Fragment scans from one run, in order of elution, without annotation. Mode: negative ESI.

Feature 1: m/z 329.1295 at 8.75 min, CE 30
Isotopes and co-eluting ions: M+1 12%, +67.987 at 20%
329.1295|999; 301.1339|121; 299.1199|207; 298.0726|102
179.7946|99; 165.1971|151; 118.9653|144

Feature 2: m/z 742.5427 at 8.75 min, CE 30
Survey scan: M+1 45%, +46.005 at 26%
281.2498|999; 165.2004|47; 165.1881|70; 165.1384|54
145.9153|50; 142.9973|49; 100.0401|38; 78.9577|52
57.0257|35; 53.0224|34

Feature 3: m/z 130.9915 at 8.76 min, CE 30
61.9872|999

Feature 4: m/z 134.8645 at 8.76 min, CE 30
134.8647|999; 132.1058|21; 92.0241|22; 83.0240|22
65.0133|31; 60.0197|18

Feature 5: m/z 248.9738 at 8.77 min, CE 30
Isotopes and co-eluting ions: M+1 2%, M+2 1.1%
248.9738|999; 225.1911|258; 165.1975|291; 165.1859|233
145.0834|238; 112.9848|440; 92.0415|214; 78.0118|190

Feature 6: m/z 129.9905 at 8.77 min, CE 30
61.9871|999

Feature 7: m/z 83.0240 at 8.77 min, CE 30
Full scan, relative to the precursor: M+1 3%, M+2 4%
83.0240|999; 66.9578|35; 60.0415|25

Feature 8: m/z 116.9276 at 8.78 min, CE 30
116.9277|999; 100.9248|34; 99.9248|256; 90.0086|9
73.0283|9; 66.0085|46; 59.0124|9

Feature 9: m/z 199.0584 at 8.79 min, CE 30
165.1934|47; 165.1667|29; 136.8620|30; 79.0665|23
78.0912|26; 61.9872|999; 57.9742|188; 52.0533|24

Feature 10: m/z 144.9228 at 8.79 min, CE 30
118.0149|50; 116.9277|69; 116.9199|56; 115.9198|999
102.9227|46; 101.9511|69; 99.0804|72; 80.9946|178
64.0759|28; 62.9025|30; 59.0126|29

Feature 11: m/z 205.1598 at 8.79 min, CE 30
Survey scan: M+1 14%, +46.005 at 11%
205.1597|999; 169.8882|53; 165.1943|92; 105.6643|49
99.4847|51; 90.6279|48; 85.5553|52; 84.2945|55
71.4068|48; 52.7499|46; 52.1980|40

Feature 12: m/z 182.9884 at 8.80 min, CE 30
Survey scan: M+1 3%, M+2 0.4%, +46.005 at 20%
112.9847|999; 68.9945|621

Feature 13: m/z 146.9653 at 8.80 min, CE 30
61.9871|999

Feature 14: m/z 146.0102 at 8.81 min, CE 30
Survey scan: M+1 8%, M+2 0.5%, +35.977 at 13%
61.9871|999

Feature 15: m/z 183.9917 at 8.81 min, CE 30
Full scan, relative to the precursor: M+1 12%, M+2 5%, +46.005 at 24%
165.1897|74; 165.1384|48; 114.9893|74; 113.9881|917
112.9847|972; 73.9879|42; 69.9979|275; 68.9946|999
61.9871|226; 57.9742|56

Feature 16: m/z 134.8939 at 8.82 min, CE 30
134.8939|999; 114.0735|34; 109.0513|55; 77.9346|39
65.0132|60

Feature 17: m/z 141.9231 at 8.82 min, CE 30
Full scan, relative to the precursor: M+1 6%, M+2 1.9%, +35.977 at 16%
141.9233|62; 113.9254|46; 109.9327|58; 100.9249|51
99.9248|999; 77.9468|53

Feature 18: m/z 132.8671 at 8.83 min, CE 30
132.8671|608; 115.9200|175; 112.9846|331; 68.9945|999
63.9912|36; 61.9871|60

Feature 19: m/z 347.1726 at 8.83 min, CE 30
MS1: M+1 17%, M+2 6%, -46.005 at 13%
344.6862|630; 332.1496|631; 165.1926|999; 71.0878|410
65.9466|607

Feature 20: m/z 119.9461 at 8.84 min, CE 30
110.8465|23; 102.9217|25; 61.9871|999

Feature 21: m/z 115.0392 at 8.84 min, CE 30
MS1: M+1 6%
102.9884|84; 99.9248|999; 97.9305|141; 71.0490|520
71.0123|91; 68.9945|145; 64.9100|45; 64.0841|50
59.0125|67

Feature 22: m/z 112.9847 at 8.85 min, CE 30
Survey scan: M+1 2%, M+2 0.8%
112.9849|24; 68.9946|999

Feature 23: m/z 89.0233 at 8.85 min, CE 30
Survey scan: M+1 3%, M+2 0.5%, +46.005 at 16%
89.0234|999; 85.9933|36; 63.0159|29; 57.1956|30

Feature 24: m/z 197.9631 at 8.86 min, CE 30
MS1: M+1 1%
162.8383|44; 112.9848|208; 103.9756|530; 82.0179|38
68.9946|65; 61.9872|999

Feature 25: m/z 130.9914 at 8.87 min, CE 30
61.9871|999

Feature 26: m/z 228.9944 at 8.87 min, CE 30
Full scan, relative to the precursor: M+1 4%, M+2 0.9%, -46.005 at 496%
182.9876|176; 165.1945|63; 146.1067|43; 112.9847|999
68.9944|270; 61.9870|68

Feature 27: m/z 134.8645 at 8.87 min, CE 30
134.8647|999; 127.1167|24; 77.0097|23; 65.0132|45

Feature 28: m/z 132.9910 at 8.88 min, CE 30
115.9197|186; 112.9847|296; 68.9945|999; 63.9913|34
61.9870|71

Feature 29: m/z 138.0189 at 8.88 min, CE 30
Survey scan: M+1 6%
138.0191|999; 113.2790|77; 108.0206|588; 98.5068|94
96.9590|140; 79.8415|66; 79.3160|71; 73.4497|73
69.5779|77; 50.2329|57

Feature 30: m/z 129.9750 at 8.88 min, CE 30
61.9872|999

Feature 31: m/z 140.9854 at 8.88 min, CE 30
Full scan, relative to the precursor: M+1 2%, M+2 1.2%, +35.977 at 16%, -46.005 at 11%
109.9330|103; 99.9249|999; 87.0226|59; 68.9943|66

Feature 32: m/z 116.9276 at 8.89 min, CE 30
116.9277|999; 100.9249|26; 99.9248|231; 90.0086|23
73.0284|9; 66.0085|37

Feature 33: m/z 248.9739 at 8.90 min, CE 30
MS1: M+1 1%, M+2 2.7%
248.9738|682; 165.1966|950; 158.1103|513; 112.9843|999
68.9947|556; 63.9388|430

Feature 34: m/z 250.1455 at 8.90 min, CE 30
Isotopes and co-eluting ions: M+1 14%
250.1455|999; 165.1990|15; 165.1699|12; 165.1484|12
112.9846|83; 68.9943|41

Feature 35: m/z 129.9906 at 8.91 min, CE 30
61.9871|999

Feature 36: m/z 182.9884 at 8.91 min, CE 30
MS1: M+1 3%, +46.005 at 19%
112.9847|999; 68.9946|600

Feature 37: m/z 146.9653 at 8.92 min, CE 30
61.9871|999

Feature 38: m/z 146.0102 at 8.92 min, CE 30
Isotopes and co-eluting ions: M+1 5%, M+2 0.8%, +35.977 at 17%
61.9871|999

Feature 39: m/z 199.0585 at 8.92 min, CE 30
165.1939|37; 120.9051|25; 61.9871|999; 57.9743|157

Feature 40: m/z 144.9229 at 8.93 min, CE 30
118.0144|55; 116.9198|60; 115.9198|999; 102.9224|82
101.9510|62; 100.9324|48; 99.0810|138; 86.1123|38
80.9946|331; 72.0825|36

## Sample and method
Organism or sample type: Homo sapiens
Mass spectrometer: Thermo Q Exactive Orbitrap
Sample: time: 24 h; treatment: normoxia (control); method: negative mode, reversed phase; material: cultured cells; strain: 5637 bladder cancer cell line; sample source: 5637 cells
Title: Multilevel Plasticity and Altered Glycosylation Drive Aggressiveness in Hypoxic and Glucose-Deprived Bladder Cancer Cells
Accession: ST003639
